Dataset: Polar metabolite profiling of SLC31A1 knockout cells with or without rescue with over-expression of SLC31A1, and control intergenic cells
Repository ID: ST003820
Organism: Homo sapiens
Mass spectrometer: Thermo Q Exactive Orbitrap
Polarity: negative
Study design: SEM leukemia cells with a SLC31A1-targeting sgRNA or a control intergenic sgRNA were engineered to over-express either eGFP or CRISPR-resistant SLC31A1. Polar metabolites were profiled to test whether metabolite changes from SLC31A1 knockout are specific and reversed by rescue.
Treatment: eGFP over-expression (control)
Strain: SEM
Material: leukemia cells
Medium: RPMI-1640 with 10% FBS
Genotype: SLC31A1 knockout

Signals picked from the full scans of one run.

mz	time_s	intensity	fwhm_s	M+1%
378.036	669	1.1e6	8	-
135.034	669	1.0e6	6	-
142.998	669	7.1e5	13	-
567.053	669	5.4e5	13	-
277.037	669	4.8e5	16	-
179.020	669	3.9e5	11	-
117.929	669	3.8e5	18	-
197.997	669	3.6e5	6	-
232.925	669	3.4e5	4	-
367.487	669	3.2e5	6	-
406.031	670	5.8e5	18	-
402.995	670	3.3e6	12	7
735.980	670	1.2e6	13	33
423.062	670	1.1e6	5	-
103.004	670	7.2e5	10	-
393.047	670	4.3e5	21	-
282.020	670	4.2e5	8	-
130.051	670	3.8e5	19	-
379.022	670	3.1e5	10	-
480.952	670	3.0e5	23	-
135.024	672	1.4e6	6	-
279.053	672	9.8e5	18	-
88.988	672	9.7e5	11	-
136.994	672	6.3e5	16	-
295.067	672	4.7e5	10	-
192.023	672	4.4e5	8	-
423.258	672	3.9e5	10	-
135.072	672	3.6e5	14	-
415.037	673	8.7e5	12	25
456.993	673	2.4e6	13	19
105.758	673	6.4e5	16	-
154.996	673	4.9e5	8	-
233.011	673	4.0e5	34	-
587.030	673	3.7e5	10	-
480.983	673	3.6e5	8	-
307.048	675	1.2e6	16	11
157.012	675	8.0e5	18	-
422.793	675	4.6e5	12	-
306.052	675	3.8e5	13	-
134.988	675	3.7e5	10	-
